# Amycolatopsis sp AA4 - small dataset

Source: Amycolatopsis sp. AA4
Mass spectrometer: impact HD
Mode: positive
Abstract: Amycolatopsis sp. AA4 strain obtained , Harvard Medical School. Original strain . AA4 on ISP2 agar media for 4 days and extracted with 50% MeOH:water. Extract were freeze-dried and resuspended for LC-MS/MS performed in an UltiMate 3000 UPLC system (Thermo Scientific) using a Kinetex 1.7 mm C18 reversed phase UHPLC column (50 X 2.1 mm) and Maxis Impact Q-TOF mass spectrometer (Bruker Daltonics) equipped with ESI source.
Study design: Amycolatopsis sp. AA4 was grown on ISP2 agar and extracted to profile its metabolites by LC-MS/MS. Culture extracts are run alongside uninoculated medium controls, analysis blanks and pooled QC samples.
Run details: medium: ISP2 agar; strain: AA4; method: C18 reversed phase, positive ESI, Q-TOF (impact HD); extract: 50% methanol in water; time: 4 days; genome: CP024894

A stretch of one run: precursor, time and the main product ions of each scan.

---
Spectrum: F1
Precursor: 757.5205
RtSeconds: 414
ions:
  117.0645: 2
  157.0983: 1
  175.1125: 4
  186.1036: 2
  233.1559: 2
  325.1063: 1
  365.0992: 2
  621.4207: 1
  756.0102: 2
  757.5189: 100

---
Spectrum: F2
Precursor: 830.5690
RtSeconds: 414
ions:
  145.0265: 7
  157.0816: 5
  163.0375: 13
  175.1133: 6
  186.1036: 4
  233.1597: 3
  325.1063: 9
  527.1597: 4
  689.2092: 4
  830.5685: 100

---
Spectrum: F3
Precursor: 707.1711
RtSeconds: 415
ions:
  223.0478: 3
  342.0101: 2
  355.0658: 3
  356.0585: 3
  357.0582: 7
  358.0585: 2
  361.0209: 4
  365.0962: 11
  705.5133: 2
  707.1704: 100

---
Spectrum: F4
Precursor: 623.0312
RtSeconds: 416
ions:
  331.9464: 10
  393.9631: 20
  415.9665: 10
  455.9821: 14
  475.9880: 15
  477.9862: 31
  540.0032: 80
  541.0068: 11
  558.0142: 20
  623.0316: 100

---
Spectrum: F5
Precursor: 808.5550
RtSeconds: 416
ions:
  99.0517: 2
  117.0663: 2
  175.1118: 6
  186.1029: 3
  215.1252: 2
  365.0977: 4
  491.3135: 2
  527.1462: 3
  689.2144: 3
  808.5570: 100

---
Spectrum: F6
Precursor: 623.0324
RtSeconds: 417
ions:
  393.9614: 24
  413.9702: 12
  415.9663: 13
  455.9819: 16
  475.9890: 17
  477.9850: 29
  540.0043: 82
  541.0064: 11
  558.0122: 27
  623.0302: 100

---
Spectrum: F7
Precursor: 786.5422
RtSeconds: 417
ions:
  117.0651: 5
  157.0793: 2
  157.1002: 1
  175.1116: 3
  186.1033: 4
  233.1582: 2
  244.1510: 1
  365.0938: 3
  443.3027: 1
  786.5423: 100

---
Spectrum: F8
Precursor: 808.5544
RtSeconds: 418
ions:
  117.0647: 7
  175.1119: 4
  186.1031: 3
  215.1264: 3
  233.1576: 4
  244.1508: 3
  365.0948: 2
  689.2064: 3
  807.0352: 2
  808.5543: 100

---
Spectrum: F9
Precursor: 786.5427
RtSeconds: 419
ions:
  117.0648: 5
  157.0809: 3
  175.1113: 4
  186.1042: 2
  215.1270: 1
  233.1570: 3
  273.1690: 1
  447.2873: 2
  563.3721: 1
  786.5416: 100

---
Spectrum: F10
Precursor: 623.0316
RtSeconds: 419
ions:
  331.9418: 7
  393.9619: 14
  413.9701: 13
  415.9667: 10
  455.9793: 13
  475.9842: 16
  477.9839: 27
  540.0038: 81
  558.0141: 26
  623.0292: 100

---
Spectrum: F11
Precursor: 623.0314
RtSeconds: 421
ions:
  393.9632: 19
  413.9721: 13
  415.9645: 11
  455.9806: 17
  475.9892: 17
  477.9854: 33
  540.0029: 86
  541.0033: 12
  558.0148: 28
  623.0302: 100

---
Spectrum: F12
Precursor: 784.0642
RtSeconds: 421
ions:
  117.0655: 76
  157.0812: 20
  157.0983: 28
  175.1132: 37
  186.1048: 34
  621.4169: 23
  780.8463: 74
  781.1821: 100
  781.5167: 90
  782.1862: 28

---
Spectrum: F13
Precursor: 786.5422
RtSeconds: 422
ions:
  115.0469: 3
  175.1111: 2
  233.1589: 1
  365.0943: 3
  366.1004: 1
  389.2440: 2
  527.1517: 1
  563.3713: 1
  784.5315: 1
  786.5424: 100

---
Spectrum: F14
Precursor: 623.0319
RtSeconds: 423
ions:
  393.9642: 12
  413.9724: 7
  415.9691: 8
  455.9819: 12
  475.9896: 13
  477.9849: 29
  540.0038: 70
  541.0083: 9
  558.0120: 24
  623.0317: 100

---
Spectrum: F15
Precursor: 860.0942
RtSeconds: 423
ions:
  117.0645: 8
  186.1040: 4
  233.1600: 4
  365.0973: 6
  527.1578: 5
  689.2109: 9
  690.2225: 4
  857.2036: 6
  858.5871: 12
  860.0937: 100

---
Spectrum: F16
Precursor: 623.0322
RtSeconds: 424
ions:
  331.9414: 8
  393.9658: 14
  413.9701: 9
  455.9828: 13
  475.9896: 19
  477.9861: 30
  540.0040: 73
  541.0072: 12
  558.0128: 24
  623.0323: 100

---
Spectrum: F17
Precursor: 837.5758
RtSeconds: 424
ions:
  117.0666: 2
  157.1013: 3
  175.1144: 3
  186.1033: 2
  233.1669: 2
  291.2098: 3
  365.0976: 4
  389.2513: 2
  835.1994: 3
  837.5768: 100

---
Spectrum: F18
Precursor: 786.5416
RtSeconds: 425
ions:
  115.0480: 7
  117.0632: 7
  157.0816: 5
  186.1034: 6
  365.0951: 11
  447.2914: 5
  687.6384: 6
  783.3995: 5
  783.4763: 5
  786.5405: 100

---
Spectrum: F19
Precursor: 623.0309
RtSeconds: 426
ions:
  393.9640: 16
  413.9715: 9
  415.9645: 11
  455.9814: 15
  475.9875: 13
  477.9852: 27
  540.0035: 76
  541.0047: 10
  558.0128: 26
  623.0308: 100

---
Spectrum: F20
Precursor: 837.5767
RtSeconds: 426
ions:
  115.0495: 5
  117.0633: 7
  157.0990: 4
  175.1127: 5
  215.1276: 3
  365.0952: 7
  447.2840: 3
  835.2217: 2
  835.5788: 3
  837.5770: 100

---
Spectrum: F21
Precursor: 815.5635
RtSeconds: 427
ions:
  80.9992: 2
  99.0524: 1
  117.0646: 4
  157.0819: 2
  175.1134: 5
  186.1046: 3
  233.1579: 3
  365.0963: 2
  679.4669: 2
  815.5634: 100

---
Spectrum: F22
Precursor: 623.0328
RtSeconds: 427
ions:
  351.9514: 8
  393.9625: 10
  413.9703: 10
  415.9661: 9
  455.9829: 12
  475.9893: 19
  477.9836: 32
  540.0039: 82
  558.0142: 19
  623.0310: 100

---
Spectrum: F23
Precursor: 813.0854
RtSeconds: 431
ions:
  117.0637: 100
  157.0825: 35
  157.0991: 51
  175.1105: 36
  186.1041: 57
  215.1269: 44
  233.1565: 74
  331.1984: 34
  389.2426: 53
  447.2889: 50

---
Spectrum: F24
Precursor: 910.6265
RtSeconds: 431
ions:
  117.0633: 13
  186.1050: 6
  365.0963: 11
  527.1533: 8
  906.7665: 9
  907.5889: 7
  907.7740: 11
  908.2624: 8
  908.6627: 7
  910.6264: 100

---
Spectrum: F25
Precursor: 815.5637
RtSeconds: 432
ions:
  87.0133: 1
  115.0485: 1
  117.0639: 3
  157.0817: 2
  175.1136: 5
  186.1007: 2
  365.0992: 3
  389.2390: 2
  505.3347: 1
  815.5646: 100

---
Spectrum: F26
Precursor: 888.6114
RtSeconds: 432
ions:
  117.0639: 8
  157.0817: 6
  157.0982: 5
  175.1117: 5
  186.1042: 5
  325.1085: 4
  365.0970: 8
  389.2408: 4
  447.2884: 4
  888.6126: 100

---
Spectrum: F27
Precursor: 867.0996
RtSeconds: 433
ions:
  117.0640: 5
  157.1014: 4
  175.1124: 9
  184.0534: 41
  527.1554: 12
  863.9063: 8
  864.2370: 8
  864.5832: 4
  865.5909: 7
  867.1023: 100

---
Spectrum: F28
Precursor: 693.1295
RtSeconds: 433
ions:
  186.1032: 7
  365.0938: 22
  505.3206: 7
  527.1544: 27
  689.5156: 8
  690.2136: 35
  691.2161: 12
  691.4117: 9
  691.4822: 7
  693.1266: 100

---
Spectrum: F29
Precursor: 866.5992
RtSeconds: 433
ions:
  117.0647: 4
  157.0801: 6
  175.1167: 4
  184.0535: 26
  186.1048: 5
  244.1501: 4
  527.1547: 9
  863.9012: 12
  864.2368: 9
  866.5978: 100

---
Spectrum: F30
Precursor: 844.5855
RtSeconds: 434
ions:
  99.0531: 3
  117.0662: 6
  157.1015: 4
  175.1112: 6
  177.0933: 2
  206.1202: 2
  233.1582: 5
  325.1003: 3
  365.0940: 6
  844.5867: 100

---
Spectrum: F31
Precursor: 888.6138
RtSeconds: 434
ions:
  123.0187: 5
  175.1109: 15
  186.1058: 7
  233.1586: 7
  277.1908: 5
  365.0975: 13
  689.2156: 6
  719.4775: 5
  737.5027: 5
  888.6132: 100

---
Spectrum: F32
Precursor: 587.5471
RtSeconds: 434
ions:
  123.0160: 2
  280.1501: 1
  365.0970: 9
  463.0201: 1
  527.1581: 4
  528.1617: 3
  585.3936: 9
  585.4673: 3
  585.7297: 11
  587.5482: 100

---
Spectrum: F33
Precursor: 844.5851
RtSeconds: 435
ions:
  115.0498: 3
  117.0649: 4
  157.0811: 3
  157.0978: 3
  175.1121: 3
  186.1033: 3
  233.1579: 2
  365.0998: 4
  389.2423: 2
  844.5854: 100

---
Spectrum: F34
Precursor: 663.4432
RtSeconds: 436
ions:
  163.0373: 14
  186.1045: 8
  365.0921: 12
  447.2971: 9
  505.3363: 11
  527.1412: 8
  551.3287: 15
  660.5169: 7
  661.4704: 12
  663.4429: 100

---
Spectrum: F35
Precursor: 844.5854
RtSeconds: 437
ions:
  117.0647: 4
  175.1117: 2
  186.1032: 4
  215.1299: 2
  233.1582: 2
  273.1714: 2
  365.0966: 3
  447.2906: 2
  842.5756: 2
  844.5847: 100

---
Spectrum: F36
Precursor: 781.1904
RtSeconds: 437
ions:
  223.0474: 6
  299.0526: 5
  355.0611: 9
  356.0613: 9
  357.0602: 11
  358.0604: 5
  371.0877: 4
  372.0932: 4
  373.0956: 4
  781.1922: 100

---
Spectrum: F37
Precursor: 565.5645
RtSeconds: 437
ions:
  281.2823: 17
  282.2661: 99
  283.2690: 20
  299.2938: 28
  309.3145: 17
  310.3001: 100
  311.3042: 23
  327.3267: 36
  365.0956: 9
  565.5632: 13

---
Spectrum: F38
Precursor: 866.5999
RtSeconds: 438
ions:
  99.0535: 10
  117.0638: 8
  157.0818: 7
  175.1132: 7
  184.0532: 36
  186.1054: 10
  233.1557: 11
  365.0985: 14
  527.1541: 23
  866.5994: 100

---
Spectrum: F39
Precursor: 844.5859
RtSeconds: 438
ions:
  117.0649: 3
  157.0811: 3
  175.1111: 3
  186.1029: 3
  233.1591: 2
  244.1497: 2
  365.0955: 2
  389.2463: 1
  447.2846: 3
  844.5850: 100

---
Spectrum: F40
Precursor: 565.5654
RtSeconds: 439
ions:
  281.2822: 15
  282.2667: 100
  283.2705: 20
  299.2929: 27
  309.3146: 20
  310.2998: 78
  311.3020: 21
  327.3270: 24
  328.3297: 7
  565.5673: 9

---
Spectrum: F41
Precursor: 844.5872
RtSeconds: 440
ions:
  117.0652: 2
  157.0812: 2
  175.1142: 2
  186.1051: 4
  233.1603: 3
  365.0963: 2
  447.2870: 2
  505.3323: 2
  621.4186: 2
  844.5856: 100

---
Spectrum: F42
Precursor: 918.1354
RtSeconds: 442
ions:
  117.0649: 6
  157.1021: 4
  186.1046: 4
  233.1606: 5
  244.1504: 5
  302.1925: 3
  313.1469: 2
  365.1067: 4
  916.6143: 3
  918.1358: 100

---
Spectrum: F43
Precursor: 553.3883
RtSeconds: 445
ions:
  263.1835: 3
  313.1698: 100
  314.1737: 14
  315.1694: 7
  365.1020: 9
  550.6257: 27
  551.3536: 34
  551.6303: 11
  553.3859: 39

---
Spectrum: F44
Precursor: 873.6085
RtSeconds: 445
ions:
  117.0637: 4
  175.1124: 3
  184.0538: 15
  186.1036: 5
  233.1565: 5
  365.0961: 7
  505.3285: 2
  737.4998: 3
  871.7016: 3
  873.6054: 100

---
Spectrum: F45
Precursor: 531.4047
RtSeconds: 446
ions:
  72.9951: 9
  95.0575: 8
  104.9733: 45
  192.0075: 7
  345.1948: 9
  365.0973: 100
  366.1020: 15
  528.1646: 8
  529.1647: 10
  529.4623: 17

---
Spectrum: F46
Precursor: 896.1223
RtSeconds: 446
ions:
  99.0505: 4
  117.0643: 8
  157.0997: 5
  175.1136: 5
  233.1553: 6
  365.0948: 6
  505.3260: 4
  795.5485: 3
  892.6751: 3
  896.1223: 100

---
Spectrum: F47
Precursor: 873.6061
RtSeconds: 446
ions:
  117.0652: 4
  157.0798: 3
  175.1110: 5
  184.0519: 10
  186.1038: 3
  233.1571: 3
  365.0959: 4
  505.3283: 2
  870.6908: 2
  873.6068: 100

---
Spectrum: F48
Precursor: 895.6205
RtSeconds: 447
ions:
  115.0490: 6
  117.0651: 12
  157.0805: 6
  157.1006: 10
  175.1133: 6
  186.1017: 7
  365.0981: 5
  833.6100: 5
  892.6874: 6
  895.6205: 100

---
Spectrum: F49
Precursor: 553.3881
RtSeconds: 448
ions:
  138.0415: 6
  179.0852: 8
  184.9611: 11
  313.1689: 27
  314.1770: 12
  365.0955: 6
  550.6274: 56
  551.2822: 8
  551.3518: 100
  551.6298: 42

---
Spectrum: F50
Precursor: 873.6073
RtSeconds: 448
ions:
  117.0641: 3
  175.1118: 4
  184.0527: 9
  186.1028: 3
  233.1603: 2
  365.0971: 5
  505.3349: 2
  563.3668: 2
  737.5157: 2
  873.6067: 100

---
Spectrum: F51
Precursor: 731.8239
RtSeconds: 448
ions:
  99.0525: 4
  133.0628: 5
  365.0918: 4
  504.2984: 4
  505.3115: 4
  728.4728: 9
  729.4279: 4
  729.4677: 6
  729.5807: 4
  731.8232: 100

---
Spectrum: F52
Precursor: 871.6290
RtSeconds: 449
ions:
  117.0648: 36
  157.0815: 38
  175.1133: 39
  184.0542: 100
  233.1578: 25
  365.0965: 43
  389.2429: 25
  447.2916: 26
  737.5074: 25
  868.5798: 32

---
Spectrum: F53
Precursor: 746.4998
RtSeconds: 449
ions:
  117.0662: 12
  175.1145: 14
  233.1588: 6
  365.0959: 20
  389.2332: 6
  689.2147: 13
  732.1541: 6
  743.5789: 6
  744.4413: 11
  746.4969: 100

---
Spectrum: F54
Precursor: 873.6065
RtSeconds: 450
ions:
  117.0634: 3
  157.0805: 3
  175.1131: 4
  184.0535: 8
  186.1051: 2
  244.1489: 2
  365.0973: 4
  389.2476: 2
  447.2848: 4
  873.6046: 100

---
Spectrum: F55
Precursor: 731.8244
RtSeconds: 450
ions:
  87.0133: 5
  117.0656: 8
  186.1042: 8
  244.1481: 5
  365.0984: 10
  389.2424: 5
  505.3304: 8
  563.3665: 6
  729.4525: 6
  731.8235: 100

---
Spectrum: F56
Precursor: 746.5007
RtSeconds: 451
ions:
  115.0482: 6
  157.1001: 6
  365.0995: 9
  389.2431: 7
  393.2037: 6
  447.2915: 7
  689.2130: 12
  743.4291: 8
  744.5446: 6
  746.4995: 100

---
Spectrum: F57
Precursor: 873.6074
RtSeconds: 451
ions:
  99.0532: 2
  117.0646: 4
  175.1124: 4
  184.0528: 13
  186.1042: 3
  365.0984: 5
  389.2431: 3
  447.2876: 3
  870.7022: 2
  873.6080: 100

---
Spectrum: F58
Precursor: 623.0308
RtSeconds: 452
ions:
  289.9321: 8
  393.9609: 16
  415.9672: 9
  455.9834: 13
  475.9892: 13
  477.9874: 27
  540.0023: 91
  541.0043: 10
  558.0138: 35
  623.0308: 100

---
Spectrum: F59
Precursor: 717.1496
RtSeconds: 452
ions:
  99.0518: 4
  186.1026: 5
  365.0965: 10
  389.2416: 4
  405.2434: 4
  447.2849: 4
  621.4895: 4
  715.4705: 6
  715.5590: 5
  717.1453: 100

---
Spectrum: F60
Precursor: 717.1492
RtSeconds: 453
ions:
  175.1147: 5
  177.0934: 5
  186.1048: 7
  233.1564: 6
  366.0996: 5
  447.2873: 5
  454.2760: 10
  505.3331: 7
  669.4071: 8
  717.1488: 100
